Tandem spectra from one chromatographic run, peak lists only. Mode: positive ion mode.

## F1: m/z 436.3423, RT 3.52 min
436.3453 100; 149.0222 73; 391.2828 71; 167.0349 15; 271.9788 11; 279.1512 6; 332.0400 5; 113.1313 5; 419.3315 4; 261.1455 4; 353.1763 3; 279.1609 3; 121.0243 2

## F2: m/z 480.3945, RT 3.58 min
480.3975 100; 88.1128 85; 89.1160 34; 463.3987 15; 414.2691 11; 420.1931 9; 239.1483 7; 420.2081 6; 281.0543 5; 463.4208 5; 337.1025 4; 89.0604 4; 297.0924 4; 90.1203 3; 427.3586 3

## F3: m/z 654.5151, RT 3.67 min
654.5138 100; 311.2939 63; 637.4865 17; 637.3054 12; 581.2476 5; 370.1924 2; 598.2274 2

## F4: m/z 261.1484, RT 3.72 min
98.9760 100; 140.0049 33; 160.0352 28; 141.0070 27; 99.9772 23; 200.0648 23; 261.1503 22; 201.0665 18; 141.0403 15; 160.0013 15; 159.0318 12; 140.9650 10; 244.0772 9; 140.9744 8; 140.0442 8; 160.0168 7; 220.0964 6; 159.0002 4; 159.0367 4

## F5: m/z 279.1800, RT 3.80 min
98.9759 100; 149.0231 64; 159.0325 60; 158.9964 43; 201.0455 36; 219.0540 15; 219.0899 15; 205.0854 6; 173.0522 4; 121.0283 3

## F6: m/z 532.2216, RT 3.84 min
532.2216 100; 417.1574 69; 515.3546 8; 165.0315 7; 515.4025 6; 147.0200 6; 365.9377 6; 361.1064 6; 210.9914 5; 401.1255 5; 361.0883 4; 305.0443 3; 229.0031 3; 335.1714 2; 471.9052 2; 159.0241 2

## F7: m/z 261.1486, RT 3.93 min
98.9763 100; 159.0320 59; 140.0019 34; 261.1447 31; 99.9806 26; 141.0415 26; 158.9978 18; 160.0380 16; 159.9922 13; 201.0576 8; 158.9885 7; 157.0506 7; 156.0854 5; 138.9995 5; 200.0556 4; 199.0607 4; 174.0706 4; 160.0255 4

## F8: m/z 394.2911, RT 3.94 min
394.2950 100; 151.0285 84; 150.0260 72; 149.0217 44; 152.0299 28; 377.2623 26; 281.1650 14; 169.0390 12; 271.9776 11; 195.1225 9; 172.9430 9; 282.1700 9; 229.9276 8; 245.9986 7; 169.0499 7; 321.2247 7; 133.0854 7; 377.3342 6; 84.0784 6; 102.1254 6; 209.0909 6; 207.0773 5; 167.0827 5; 289.9862 5; 280.1619 5; 273.9474 5; 122.0295 4; 168.0447 4

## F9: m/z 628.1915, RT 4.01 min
371.0978 100; 355.0695 83; 628.1874 45; 266.9975 35; 445.1190 24; 223.0651 21; 429.0878 15; 281.0473 13; 341.0152 13; 207.0341 10; 593.1440 10; 297.0838 7; 281.0788 4; 414.2697 4; 341.0321 4; 326.9591 4; 445.8598 3

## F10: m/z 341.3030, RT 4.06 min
324.3295 100; 299.2550 56; 257.2462 52; 341.3013 36; 165.0693 36; 152.0682 26; 247.0492 18; 123.1175 17; 299.2844 17; 229.0417 17; 299.2643 16; 299.2399 14; 167.0791 12; 324.3524 10; 151.0579 9; 261.9441 9; 229.0560 8; 228.1086 8; 196.0681 8; 100.0772 7; 85.1079 7; 323.2895 7; 265.0612 6; 265.0750 6; 109.1046 6; 102.1329 6; 181.0649 5; 95.0945 4

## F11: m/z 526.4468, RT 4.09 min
88.1131 100; 327.2032 52; 509.4174 27; 133.0861 26; 473.4255 15; 459.3869 14; 100.1160 7

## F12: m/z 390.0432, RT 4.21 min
256.9641 100; 330.0154 25; 373.3251 18; 373.3043 15; 355.3092 13; 331.9188 10; 149.0190 10; 355.2800 9; 348.9910 8; 327.8786 7; 271.9320 7; 373.1820 6; 372.1276 6; 261.1523 6; 57.0722 6; 98.9745 5; 244.9049 5; 216.9512 5; 371.9139 5; 207.9208 5; 331.1748 4; 329.9482 4; 329.9918 4; 330.0508 4; 287.8777 4; 269.9908 4; 267.8707 4; 147.0650 4

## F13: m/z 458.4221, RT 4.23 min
88.1130 100; 458.4182 67; 398.2952 39; 441.3710 10; 441.3293 8; 286.1743 7; 397.2916 7; 315.1831 6; 423.3280 6; 324.2202 6; 285.1854 3; 88.0754 3; 338.1993 3

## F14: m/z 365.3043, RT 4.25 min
365.3002 100; 244.9202 8; 199.0105 7; 156.9742 6; 323.1953 5; 244.8848 4; 203.0548 3; 323.1711 3; 261.0080 3; 181.0698 2; 305.2927 2; 244.9379 2; 198.9149 2; 178.1045 2; 127.0870 1; 221.1446 1

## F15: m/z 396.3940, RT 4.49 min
59.0631 100; 396.3943 72; 338.3407 28

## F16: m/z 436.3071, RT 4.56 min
436.3100 100; 376.2888 56; 149.0224 13; 391.2866 10; 374.2717 7; 419.3167 2; 167.0330 2

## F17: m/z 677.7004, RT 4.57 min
339.3455 100; 340.3483 52; 338.3431 49; 322.3181 11; 321.3152 6; 323.3202 5; 618.1791 5; 304.3071 5; 617.1802 4; 303.3030 3

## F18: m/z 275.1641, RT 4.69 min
154.9768 100; 113.9514 72; 215.0332 21; 256.9690 20; 174.0064 17; 155.0113 12; 131.9620 12; 128.9511 9; 98.9761 8; 156.0184 7; 154.9347 6; 113.9859 4; 173.0925 3; 168.9507 3; 258.0809 3; 234.0548 3; 215.0059 3

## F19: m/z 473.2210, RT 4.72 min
417.1586 100; 473.2204 51; 147.0205 10; 361.0960 9; 305.0335 4; 229.0018 4; 165.0306 4; 147.1163 3

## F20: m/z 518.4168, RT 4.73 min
518.4181 100; 100.1115 62; 417.1470 18; 83.0868 17; 483.3879 13; 102.0930 9

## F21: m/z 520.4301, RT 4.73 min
102.1285 100; 520.4257 70; 503.2969 38; 275.1611 23; 100.1160 20

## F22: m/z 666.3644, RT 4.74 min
666.3672 100; 621.3080 94; 509.1848 12; 565.2429 8

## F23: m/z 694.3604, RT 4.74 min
621.3098 100; 694.3677 16; 509.1843 14; 565.2473 10; 453.1221 4

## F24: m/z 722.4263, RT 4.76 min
722.4261 100; 621.3100 63; 102.1287 23; 509.1849 5; 565.2473 3

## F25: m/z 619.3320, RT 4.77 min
499.1777 100; 559.1755 71; 431.1351 62; 560.1622 35

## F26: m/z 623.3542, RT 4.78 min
511.1915 100; 567.2537 80; 510.1873 51; 455.1291 25; 454.1244 20; 566.2512 18; 223.0518 16; 280.1182 12; 224.0551 12; 336.1796 11; 279.1140 11; 337.1828 9; 272.2095 8; 434.1570 8; 281.1208 7; 435.1584 7; 509.1818 7; 271.2060 6; 335.1769 6; 273.2127 6; 225.0580 5; 453.1209 5; 398.0635 4; 399.0673 4; 215.1441 4; 621.3261 3; 216.1472 3

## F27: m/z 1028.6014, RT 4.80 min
621.3095 100; 638.3378 32; 1028.6077 11; 565.2480 9; 509.1863 6

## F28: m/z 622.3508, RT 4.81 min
510.1879 100; 566.2504 71; 509.1845 36; 454.1252 28; 223.0511 19; 453.1220 17; 336.1799 15; 279.1141 14; 280.1174 12; 565.2456 11; 335.1760 11; 272.2081 11; 224.0544 10; 434.1565 10; 271.2049 8; 433.1522 7; 398.0634 5; 215.1425 4; 397.0601 4; 216.1454 3

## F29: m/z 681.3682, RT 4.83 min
621.3094 100; 509.1842 26; 565.2470 21; 681.3695 16; 453.1224 6; 335.1766 5; 279.1139 3

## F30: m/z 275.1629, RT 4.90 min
154.9771 100; 113.9510 62; 215.0355 55; 214.9527 50; 131.9641 32; 174.0093 21; 215.0526 14; 187.0709 13; 71.9538 5; 233.1802 5; 113.9907 3

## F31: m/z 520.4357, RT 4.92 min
520.4310 100; 102.1293 100; 503.2978 11; 419.3134 11; 100.1124 7; 149.0278 7; 384.1713 5; 371.0997 5; 460.2592 4; 101.1219 3

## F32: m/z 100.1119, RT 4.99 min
100.1141 100; 55.0573 94; 83.0871 89; 58.0678 10; 53.0435 3

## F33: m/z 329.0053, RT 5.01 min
98.9844 100; 329.0016 67; 252.9900 33; 174.9934 33; 176.9859 20; 251.0072 16; 253.0167 8; 174.9793 6

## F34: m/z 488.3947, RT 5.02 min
327.2509 100; 471.3357 14; 359.1972 4; 169.0486 4; 57.0717 4

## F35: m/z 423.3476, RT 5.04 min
423.3420 100; 214.9946 49; 350.3430 39; 177.0887 17; 405.3010 14; 258.9752 10; 149.0220 9; 373.3174 9; 165.0933 8; 71.0942 7; 392.2832 7; 340.1893 7; 324.3296 7; 151.0744 6; 150.0218 6; 406.3198 6; 391.3144 6; 257.0069 6; 307.2285 5; 257.0275 5; 154.9330 5; 57.0735 4; 321.2433 4; 179.1110 4; 381.1778 4; 362.9871 4; 303.0063 4; 191.1007 4

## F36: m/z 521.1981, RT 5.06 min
417.1581 100; 521.2002 72; 147.0219 11; 361.0951 10; 305.0332 6; 229.0018 5; 210.9933 4; 147.1168 4; 165.0282 4; 88.1143 3

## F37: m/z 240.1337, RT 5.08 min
240.1337 100; 127.0867 55; 85.0408 35; 149.0249 10; 198.0779 6; 180.9786 4; 181.0720 4; 84.0781 3; 198.0874 3; 198.1236 3; 138.9671 2; 197.0896 2; 156.0753 2; 114.0303 2

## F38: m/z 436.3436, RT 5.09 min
436.3454 100; 149.0226 81; 391.2841 63; 419.3137 50; 167.0327 21; 275.1646 11; 71.0906 7; 353.2203 5; 57.0715 4; 406.2303 4; 279.1551 3

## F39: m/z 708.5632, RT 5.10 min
708.5577 100; 88.1133 22; 227.1996 17; 255.2281 7; 283.2633 5; 593.5245 3; 199.1708 2; 691.4697 2; 171.1334 1; 691.5505 1; 676.8790 1; 523.4700 1; 648.1367 1

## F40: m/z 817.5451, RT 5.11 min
817.5430 100; 688.3928 36; 219.1732 26; 800.5110 16; 744.4530 13; 632.3258 12; 470.2264 11; 179.1059 10; 526.2883 9; 163.1104 6; 364.1878 4; 576.2636 4; 582.3615 3; 308.1235 3; 582.3414 2; 503.2838 1

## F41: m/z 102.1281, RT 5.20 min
60.0478 100; 102.1295 85; 60.0843 22; 58.0689 3

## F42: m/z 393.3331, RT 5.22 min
150.0263 100; 149.0229 88; 151.0276 56; 393.3305 40; 168.0365 14; 281.1642 12; 169.0373 12; 167.0339 12; 280.1626 7; 376.2619 6; 71.0903 6; 149.0436 4; 57.0719 3; 113.1316 3; 122.0342 3

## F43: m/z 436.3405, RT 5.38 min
149.0226 100; 391.2853 66; 167.0371 21; 391.2656 16; 391.3047 12; 214.9868 12; 71.0894 9; 419.3192 4

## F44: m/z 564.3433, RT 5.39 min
219.1737 100; 346.1795 71; 564.3395 60; 260.1621 33; 203.1451 12; 244.1351 5; 161.0955 3

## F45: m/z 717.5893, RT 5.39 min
717.5940 100; 184.0716 39; 602.5204 6; 699.3398 5

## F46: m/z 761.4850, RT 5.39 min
761.4942 100; 219.1748 88; 576.5013 52; 632.3365 43; 688.3992 27; 744.4532 20; 575.5154 9; 576.3033 6; 519.1893 6; 744.4141 6; 688.4356 5; 744.4898 5; 576.5374 4; 744.5195 4; 520.2254 3; 184.0719 3

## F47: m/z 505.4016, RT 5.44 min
505.3954 100; 432.3561 24; 59.0629 21; 59.0716 17; 470.3656 15

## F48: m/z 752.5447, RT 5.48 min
693.4470 100; 569.4521 78; 547.4725 21; 146.9818 8

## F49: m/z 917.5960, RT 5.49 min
917.6000 100; 219.1753 31; 524.2750 15; 631.3155 11; 770.5109 10; 468.2083 8; 470.3669 8; 217.1584 7; 687.3752 6; 471.3734 5; 900.6075 5; 306.1140 5; 575.2579 4; 630.3387 4; 759.4760 4; 759.4449 3; 471.3524 3; 469.3716 3; 752.5259 3; 687.4059 3; 631.3380 3; 832.4850 3; 552.3297 3; 519.2088 3; 770.5367 3; 693.4536 2; 346.1785 2; 552.3484 2

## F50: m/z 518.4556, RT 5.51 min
88.1130 100; 431.3499 64; 431.3781 32; 399.2747 15; 100.1170 11; 125.1180 9

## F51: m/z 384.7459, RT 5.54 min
319.2005 100; 319.1879 59; 384.7485 50; 133.1103 10; 163.0158 8; 86.1019 6; 267.1620 3

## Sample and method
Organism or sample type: Homo sapiens
Material: plasma
Project: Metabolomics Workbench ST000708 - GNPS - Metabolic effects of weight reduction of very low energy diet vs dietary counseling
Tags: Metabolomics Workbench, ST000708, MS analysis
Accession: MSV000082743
